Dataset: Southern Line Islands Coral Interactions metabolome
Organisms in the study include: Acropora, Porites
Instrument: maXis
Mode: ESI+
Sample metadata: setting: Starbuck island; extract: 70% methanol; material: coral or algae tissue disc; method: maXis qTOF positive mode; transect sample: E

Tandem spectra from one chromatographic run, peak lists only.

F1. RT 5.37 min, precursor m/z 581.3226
- high (above 30% of base peak): 212.102,250.173,266.205,294.183,505.274,552.309
- mid (10-30%): 151.083,152.095,261.226,506.278

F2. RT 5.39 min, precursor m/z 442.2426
- high (above 30% of base peak): 266.188,289.096,341.146,396.216,424.212
- mid (10-30%): 290.100,324.125,340.118,397.218,425.213

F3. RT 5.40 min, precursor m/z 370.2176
- high (above 30% of base peak): 155.117,189.167,217.071,218.082,240.147,242.085,283.122,337.142,338.153,352.184

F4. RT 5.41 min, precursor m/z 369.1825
- high (above 30% of base peak): 217.074,324.186,337.148
- mid (10-30%): 127.043,134.056,137.062,222.145,301.070,341.242,342.195

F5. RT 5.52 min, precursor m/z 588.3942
- high (above 30% of base peak): 104.105,184.073,337.172
- mid (10-30%): 44.929,320.121,411.116,416.143,439.508,451.904,482.689

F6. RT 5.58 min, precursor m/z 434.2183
- high (above 30% of base peak): 239.059,267.059,334.109,346.113,347.109,374.177,402.171,403.173,404.166
- mid (10-30%): 375.182

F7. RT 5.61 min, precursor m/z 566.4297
- high (above 30% of base peak): 202.119,236.148,250.175,327.064,369.211,372.106,480.335,537.206,548.389,564.376

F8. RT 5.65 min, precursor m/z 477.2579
- high (above 30% of base peak): 169.097,401.218,433.244
- mid (10-30%): 122.101,124.037,226.123,364.114,404.356,422.172,445.216

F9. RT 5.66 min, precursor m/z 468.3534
- high (above 30% of base peak): 236.146
- mid (10-30%): 144.100,237.153,259.740,280.929,319.862,332.874,354.157,465.231,466.335

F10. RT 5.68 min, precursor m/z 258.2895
- high (above 30% of base peak): 107.082,119.916,132.998,144.079,147.105,157.104,160.998,163.006,198.935,241.153

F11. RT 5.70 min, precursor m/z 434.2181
- high (above 30% of base peak): 267.055,334.112,374.176,402.172
- mid (10-30%): 239.061,292.061,332.098,335.115,375.179,403.176

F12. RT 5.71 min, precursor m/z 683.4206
- high (above 30% of base peak): 337.178,355.183,369.204
- mid (10-30%): 129.865,316.114,338.180,339.180,367.189,370.204,479.198

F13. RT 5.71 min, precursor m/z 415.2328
- high (above 30% of base peak): 119.084,151.081,272.084,314.143,319.160,354.205,382.199,383.180,384.219,387.223

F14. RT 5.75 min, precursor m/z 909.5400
- high (above 30% of base peak): 455.253
- mid (10-30%): 423.230,456.258,457.260
- low (below 10%): 123.006,294.183,398.230,424.228,465.241,506.735

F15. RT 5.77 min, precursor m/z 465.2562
- high (above 30% of base peak): 128.149,179.000,236.148,369.181,420.212
- mid (10-30%): 178.044,294.976,302.131,403.238,449.215

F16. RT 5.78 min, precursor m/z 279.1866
- high (above 30% of base peak): 120.997,133.028,157.104,167.087,180.086,182.113,184.118,194.910,197.118,207.113

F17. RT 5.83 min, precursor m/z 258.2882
- high (above 30% of base peak): 121.093,123.017,128.955,133.085,155.971,175.110,177.959,224.036,234.953,235.011

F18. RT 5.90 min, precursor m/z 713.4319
- high (above 30% of base peak): 337.174,369.204,399.211,401.229
- mid (10-30%): 338.178,339.210,367.188,370.212,385.201,400.215

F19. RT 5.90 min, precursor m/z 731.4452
- high (above 30% of base peak): 337.175,355.189,369.201,383.185,384.189,385.196,399.218,415.209,417.222,418.223

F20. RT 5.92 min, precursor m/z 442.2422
- high (above 30% of base peak): 156.032,275.077,382.197,410.194
- mid (10-30%): 142.048,276.086,279.070,301.086,343.143,412.211

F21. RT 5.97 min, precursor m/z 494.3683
- high (above 30% of base peak): 236.149
- mid (10-30%): 184.074,476.338
- low (below 10%): 133.101,144.108,185.073,217.049,237.151,279.084,445.274

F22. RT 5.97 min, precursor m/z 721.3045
- high (above 30% of base peak): 233.205,337.191,339.190,355.181,369.207,371.208,375.208,402.239,407.183,664.282

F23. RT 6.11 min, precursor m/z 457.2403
- high (above 30% of base peak): 130.049,178.064,266.187,294.178,312.159,323.127,365.182,399.212,425.196,426.203

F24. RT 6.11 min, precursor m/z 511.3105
- high (above 30% of base peak): 135.116,184.964,193.196,203.962,241.193,281.059,339.098,374.190,415.051,509.271

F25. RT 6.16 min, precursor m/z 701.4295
- high (above 30% of base peak): 353.165,355.185,369.203
- mid (10-30%): 337.173,356.195,357.201,370.204,385.195,386.207,387.216

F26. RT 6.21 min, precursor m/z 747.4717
- high (above 30% of base peak): 369.203,399.213,401.227
- mid (10-30%): 337.176,367.188,370.208,400.214,402.233,431.237,432.241

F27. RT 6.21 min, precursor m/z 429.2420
- high (above 30% of base peak): 266.190,273.135,369.199,399.209,426.260,427.266
- mid (10-30%): 178.999,186.094,259.118,394.249

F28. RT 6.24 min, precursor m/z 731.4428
- high (above 30% of base peak): 337.178,369.202,370.208,383.181,385.196,386.204
- mid (10-30%): 387.214,387.260,415.205,417.232

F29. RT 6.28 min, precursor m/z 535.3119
- high (above 30% of base peak): 107.085,121.102,272.167,339.145,351.218,355.148,367.004,404.119,429.245,533.301

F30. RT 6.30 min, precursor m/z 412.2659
- high (above 30% of base peak): 245.103,312.162
- mid (10-30%): 133.063,246.108,352.225,369.200,370.196,382.236,410.266
- low (below 10%): 296.132

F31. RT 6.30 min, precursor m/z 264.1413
- high (above 30% of base peak): 98.982,101.004,119.017,130.999,147.032,156.036,170.996,199.105,262.135,262.219

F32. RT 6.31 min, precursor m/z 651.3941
- high (above 30% of base peak): 337.175,338.181,339.191
- mid (10-30%): 239.235,313.266,337.111
- low (below 10%): 305.173,340.192,385.199,649.416

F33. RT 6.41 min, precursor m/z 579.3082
- high (above 30% of base peak): 235.131,353.267
- mid (10-30%): 230.996,249.005,283.021,341.062,351.249,354.266,369.208,577.393

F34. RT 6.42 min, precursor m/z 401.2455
- high (above 30% of base peak): 158.058,231.087,232.087,233.095,299.144,366.217,367.186,369.196,398.232,399.228

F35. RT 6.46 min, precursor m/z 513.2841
- high (above 30% of base peak): 98.984,118.070,155.009,187.146,242.276,258.119,261.223,308.152,383.187,394.198

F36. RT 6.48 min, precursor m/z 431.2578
- high (above 30% of base peak): 228.172,239.043,299.121,337.172,338.179,369.209,373.190,399.214,400.214,431.252

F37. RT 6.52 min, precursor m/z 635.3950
- high (above 30% of base peak): 289.152,369.203
- mid (10-30%): 290.153,307.165,337.177,370.204
- low (below 10%): 233.089,251.099,339.192,371.207

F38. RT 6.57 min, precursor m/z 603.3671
- high (above 30% of base peak): 233.094,289.154,337.178,338.183
- mid (10-30%): 208.082,268.137,339.193,369.194,377.257,601.261

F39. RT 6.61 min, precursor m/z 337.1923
- high (above 30% of base peak): 173.083
- mid (10-30%): 144.081,145.090,174.089,240.133
- low (below 10%): 127.039,155.058,158.053,181.030,280.164

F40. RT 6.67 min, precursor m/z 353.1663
- high (above 30% of base peak): 160.990,176.073,179.001,180.084,187.098,290.053,326.206,327.207,327.231,335.148

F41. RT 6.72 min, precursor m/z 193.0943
- high (above 30% of base peak): 63.952,105.069,121.063,125.041,133.062,142.082,151.007,160.985,161.058,170.979

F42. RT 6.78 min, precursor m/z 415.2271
- high (above 30% of base peak): 383.181,384.184
- mid (10-30%): 112.111,228.976,245.108,279.064,287.114,351.183,386.151,413.259

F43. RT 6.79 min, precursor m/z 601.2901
- high (above 30% of base peak): 109.070,176.152,210.059,221.151,286.311,287.338,289.152,290.134,339.179,423.750

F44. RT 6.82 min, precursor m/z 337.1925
- high (above 30% of base peak): 119.085,123.019,159.116,160.990,180.091,183.023,205.032,263.093,269.102,305.110

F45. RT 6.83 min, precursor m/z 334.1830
- high (above 30% of base peak): 119.088,121.101,142.075,160.986,172.128,179.004,183.115,195.115,199.108,239.175

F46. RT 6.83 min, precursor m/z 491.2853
- high (above 30% of base peak): 239.230,274.952,313.272,325.162,334.167,353.142,371.149,458.139,489.322,489.416

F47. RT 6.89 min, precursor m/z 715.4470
- high (above 30% of base peak): 369.202,399.212,400.216
- mid (10-30%): 337.173,367.186,370.203,371.216,401.224
- low (below 10%): 339.193,368.189

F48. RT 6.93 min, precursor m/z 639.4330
- high (above 30% of base peak): 81.044,158.960,263.119,289.152,291.169,293.130,293.173,369.200,370.211,389.690

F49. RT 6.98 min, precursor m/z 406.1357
- high (above 30% of base peak): 128.057,235.963,236.979,238.974
- mid (10-30%): 225.160,237.981,249.966,283.188,328.245,345.261

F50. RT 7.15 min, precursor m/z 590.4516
- high (above 30% of base peak): 123.043,133.083,200.067,221.155,235.123,247.199,270.083,291.236,372.194,394.012

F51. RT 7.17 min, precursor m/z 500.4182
- high (above 30% of base peak): 165.086,188.063,209.097,236.148,320.221,379.186,380.396,439.213,441.218,442.229

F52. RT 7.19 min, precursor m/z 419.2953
- high (above 30% of base peak): 127.034,143.085,155.067,171.062,184.088,195.115,293.138,333.172
- mid (10-30%): 165.086,244.213

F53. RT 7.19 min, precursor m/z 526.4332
- high (above 30% of base peak): 184.073,236.148,508.397
- mid (10-30%): 107.086,200.062,241.125,277.142,471.232,475.779,509.404

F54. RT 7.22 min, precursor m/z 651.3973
- high (above 30% of base peak): 277.156,278.165,337.173,649.371,649.446
- mid (10-30%): 177.089,235.078,293.108,297.246,338.185

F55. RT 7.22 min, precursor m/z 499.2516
- high (above 30% of base peak): 131.047,134.104,180.103,236.143,279.077,396.201,402.885,409.222,496.326,496.828

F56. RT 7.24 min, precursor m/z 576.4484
- high (above 30% of base peak): 109.099,184.075,212.107,236.148,237.151,316.185,333.201,404.160,451.731,559.425

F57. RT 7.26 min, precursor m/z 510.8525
- high (above 30% of base peak): 283.703,411.740,412.246,446.306,446.804,494.818,495.315,501.821,502.327,508.332

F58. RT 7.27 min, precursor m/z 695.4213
- high (above 30% of base peak): 321.179
- mid (10-30%): 277.155,322.184,337.167,339.195,381.200,383.220
- low (below 10%): 335.180,384.225,425.226

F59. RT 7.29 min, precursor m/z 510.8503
- high (above 30% of base peak): 167.092,195.118,411.753,425.226,428.269,450.521,495.843,502.319,508.330,508.860

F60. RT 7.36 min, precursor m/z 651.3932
- high (above 30% of base peak): 277.155
- mid (10-30%): 278.159,337.175
- low (below 10%): 279.161,297.170,316.691,335.211,338.182,395.207,649.343

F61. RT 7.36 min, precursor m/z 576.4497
- high (above 30% of base peak): 236.150,237.155,277.145
- mid (10-30%): 235.135,265.138,291.288,337.182,446.677,487.335,488.334

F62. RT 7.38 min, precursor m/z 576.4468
- high (above 30% of base peak): 236.146,237.148,306.886,309.158,487.341,489.341,492.750,558.413,559.414,574.408

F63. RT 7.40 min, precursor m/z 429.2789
- high (above 30% of base peak): 369.240
- mid (10-30%): 119.086,136.123,181.078,185.129,233.121,269.041,307.151,312.293,370.238

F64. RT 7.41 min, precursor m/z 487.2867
- high (above 30% of base peak): 60.894,137.057,144.119,217.107,309.205,326.258,367.223,427.242,428.245,469.305

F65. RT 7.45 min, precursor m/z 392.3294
- high (above 30% of base peak): 130.049,149.022,166.082,196.084,217.195,219.902,276.189,367.227,374.325,390.314

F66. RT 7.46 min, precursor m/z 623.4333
- high (above 30% of base peak): 119.841,217.022,279.186,299.194,312.166,349.179,376.317,537.356,621.320,621.409

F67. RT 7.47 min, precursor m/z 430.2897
- high (above 30% of base peak): 263.130,330.186
- mid (10-30%): 117.075,122.067,133.094,135.124,191.063,237.164,317.194,392.773

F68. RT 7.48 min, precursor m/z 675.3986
- high (above 30% of base peak): 349.175
- mid (10-30%): 167.138,307.199,311.258,325.195,348.278,350.180,353.211,354.212,470.284

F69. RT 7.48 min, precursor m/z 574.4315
- high (above 30% of base peak): 117.099,173.096,307.141,417.728,471.333,476.764,487.339,488.332,489.345,505.346

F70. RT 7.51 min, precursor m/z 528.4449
- high (above 30% of base peak): 236.146,413.245
- mid (10-30%): 232.106,237.153,330.688,332.130,406.736,414.233,422.268,426.224

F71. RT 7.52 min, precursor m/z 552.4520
- high (above 30% of base peak): 236.148,237.150,534.415
- mid (10-30%): 203.829,240.131,255.109,378.677,451.488,520.150,535.414

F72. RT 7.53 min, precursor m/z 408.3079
- high (above 30% of base peak): 74.920,147.114,159.070,174.129,194.149,202.954,306.195,309.205,310.908,326.168

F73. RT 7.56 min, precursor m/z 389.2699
- high (above 30% of base peak): 180.990,262.178,335.187,341.182
- mid (10-30%): 123.066,158.096,185.129,270.099,283.882,319.185

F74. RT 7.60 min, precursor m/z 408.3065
- high (above 30% of base peak): 125.063,133.101,159.065,241.146,293.135,296.200,303.270,309.114,326.211,354.808

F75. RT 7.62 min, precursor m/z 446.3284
- high (above 30% of base peak): 119.084,158.900,266.137,347.729,377.335,400.164,437.807,438.306,443.338,444.307

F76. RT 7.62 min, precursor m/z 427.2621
- high (above 30% of base peak): 107.086,110.072,123.097,129.075,195.115,215.141,278.120,358.266,406.829,425.222

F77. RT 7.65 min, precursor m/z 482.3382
- high (above 30% of base peak): 139.080,186.125,209.117,263.068,302.107,322.101,365.209,443.406,473.317,480.246

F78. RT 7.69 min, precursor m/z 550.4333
- high (above 30% of base peak): 220.931,251.125,447.345,463.336
- mid (10-30%): 300.118,441.238,443.172,447.708,459.207,547.824

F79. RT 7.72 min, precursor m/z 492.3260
- high (above 30% of base peak): 184.064,283.704,284.205,489.317
- mid (10-30%): 209.198,359.257,418.207,442.179,489.439,490.322

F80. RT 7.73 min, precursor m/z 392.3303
- high (above 30% of base peak): 262.176,276.189
- mid (10-30%): 127.097,130.071,148.116,182.106,261.102,303.203,333.074,341.142

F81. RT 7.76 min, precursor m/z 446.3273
- high (above 30% of base peak): 111.085,227.082,235.127,317.203,339.212,401.300,427.183,437.306,437.825,444.321

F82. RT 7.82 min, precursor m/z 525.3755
- high (above 30% of base peak): 121.067,223.130,230.052,236.151,297.719,301.969,405.249,428.273,522.590,523.602

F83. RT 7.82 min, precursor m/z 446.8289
- high (above 30% of base peak): 445.270,445.327
- mid (10-30%): 169.046,227.178,235.090,261.150,332.286,360.043,377.254,415.238

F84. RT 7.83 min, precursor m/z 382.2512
- high (above 30% of base peak): 350.209,350.706
- mid (10-30%): 92.023,267.117,294.141,316.190,322.205,336.720,351.216,357.216

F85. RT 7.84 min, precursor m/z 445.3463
- high (above 30% of base peak): 87.098,105.066,119.106,155.045,225.148,236.145,254.897,293.179,394.238,423.185

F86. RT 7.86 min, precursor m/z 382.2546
- high (above 30% of base peak): 123.123,209.074,234.115,277.142,328.719,336.220,350.217,350.714,351.210,366.365

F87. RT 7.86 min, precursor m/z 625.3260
- high (above 30% of base peak): 140.101,158.968,171.117,238.109,255.053,275.148,288.920,296.203,296.334,374.304

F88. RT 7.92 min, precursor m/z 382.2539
- high (above 30% of base peak): 282.144,316.181,322.217,336.209,336.717,350.210,350.710,366.222
- mid (10-30%): 149.035,304.165

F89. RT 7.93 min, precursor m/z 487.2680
- high (above 30% of base peak): 115.085,121.028,249.193,283.909,297.874,381.083,427.351,471.337,472.355,485.359

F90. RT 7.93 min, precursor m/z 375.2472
- high (above 30% of base peak): 267.146,301.172,302.172,322.216,373.222,375.252
- mid (10-30%): 163.154,293.227,295.180,373.297

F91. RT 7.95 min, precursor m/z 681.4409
- high (above 30% of base peak): 109.030,184.074,377.172,395.222,466.717,471.280,527.310,621.382,678.426,678.469

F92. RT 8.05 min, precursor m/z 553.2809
- high (above 30% of base peak): 109.099,123.037,223.128,268.232,293.214,405.169,416.176,438.425,551.294,551.324

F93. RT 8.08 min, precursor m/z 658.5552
- high (above 30% of base peak): 133.115,135.081,163.146,179.089,211.154,218.117,323.187,375.254,376.319,625.257

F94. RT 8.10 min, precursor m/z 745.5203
- high (above 30% of base peak): 110.107,233.189,259.206,276.201,287.218,308.227,351.184,583.433,584.434,742.468

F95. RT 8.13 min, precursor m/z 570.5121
- high (above 30% of base peak): 237.108,269.177,280.149,363.346,366.224,381.129,382.739,511.300,530.546,538.463

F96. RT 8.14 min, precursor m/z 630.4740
- high (above 30% of base peak): 186.125,195.151,244.159,268.157,275.147,333.292,382.705,436.193,437.187,628.532

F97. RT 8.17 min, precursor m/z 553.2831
- high (above 30% of base peak): 181.080,300.073,329.694,332.069,359.201,424.455,441.183,539.442,551.351,551.402

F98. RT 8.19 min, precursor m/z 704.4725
- high (above 30% of base peak): 136.087,147.086,184.083,236.160,277.086,351.181,428.203,629.386,672.428,701.497

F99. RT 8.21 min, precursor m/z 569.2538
- high (above 30% of base peak): 226.946,235.154,269.169,366.053,369.229,453.962,510.430,521.186,538.458,567.369

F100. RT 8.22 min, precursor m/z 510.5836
- high (above 30% of base peak): 246.130,253.259,254.283,282.974,286.320,331.176,390.803,507.336,508.335,508.537

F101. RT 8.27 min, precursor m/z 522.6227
- high (above 30% of base peak): 109.111,125.132,137.099,241.230,279.127,293.135,321.719,347.068,394.653,520.337

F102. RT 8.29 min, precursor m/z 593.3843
- high (above 30% of base peak): 123.123,133.100,195.140,213.102,225.084,322.173,421.206,533.255,590.407,591.381

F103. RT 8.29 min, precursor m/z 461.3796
- high (above 30% of base peak): 111.007,111.037,199.153,255.091,309.121,362.661,401.298,443.355,459.312,459.348

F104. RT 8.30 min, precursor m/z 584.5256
- high (above 30% of base peak): 130.160,151.157,221.235,267.102,272.884,276.175,421.275,470.440,543.226,581.334

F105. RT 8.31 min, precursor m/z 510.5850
- high (above 30% of base peak): 115.081,125.094,127.108,163.818,193.088,275.197,286.325,337.132,403.303,508.332

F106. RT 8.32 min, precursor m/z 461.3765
- high (above 30% of base peak): 118.076,123.037,289.178,290.160,291.165,389.244,443.354,445.335,458.281,459.324

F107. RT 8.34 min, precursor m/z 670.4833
- high (above 30% of base peak): 145.084,176.150,238.152,263.820,277.222,302.204,311.857,411.257,447.485,506.766

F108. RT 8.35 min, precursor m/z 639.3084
- high (above 30% of base peak): 177.112,209.086,221.177,247.135,251.119,552.277,553.270,579.264,581.371,637.415

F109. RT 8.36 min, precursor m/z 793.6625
- high (above 30% of base peak): 150.087,206.154,221.173,222.179,236.163,250.176,251.180,266.173,362.301,408.306

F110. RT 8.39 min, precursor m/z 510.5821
- high (above 30% of base peak): 193.166,254.289,273.121,282.318,301.716,360.202,395.999,402.206,492.543,508.548

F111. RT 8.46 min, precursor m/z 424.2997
- high (above 30% of base peak): 97.105,107.083,109.097,123.044,166.075,295.193,296.197,301.077,313.209,331.204

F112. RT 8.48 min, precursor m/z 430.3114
- high (above 30% of base peak): 88.907,110.080,235.136,240.236,245.079,281.189,291.233,301.208,302.983,313.029

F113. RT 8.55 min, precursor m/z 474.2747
- high (above 30% of base peak): 142.056,162.040,192.141,249.165,250.179,291.240,317.176,318.188,335.141,363.179

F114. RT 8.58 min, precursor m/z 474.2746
- high (above 30% of base peak): 149.091,149.140,261.163,307.158,307.226,317.183,335.183,349.160,420.238,472.327

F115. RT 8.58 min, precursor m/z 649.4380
- high (above 30% of base peak): 109.103,115.081,133.100,337.161,349.201,349.276,350.190,478.396,646.537,647.479

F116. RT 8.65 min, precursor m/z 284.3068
- high (above 30% of base peak): 116.105,117.071,120.094,130.127,137.145,144.143,155.884,165.119,176.007,198.101

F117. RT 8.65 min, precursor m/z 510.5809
- high (above 30% of base peak): 165.132,254.286,282.316,287.320,384.205,441.333,488.064,492.549,508.326,508.543

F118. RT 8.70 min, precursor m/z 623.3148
- high (above 30% of base peak): 155.085,197.142,258.289,310.309,332.291,338.918,545.274,564.477,605.279,621.426
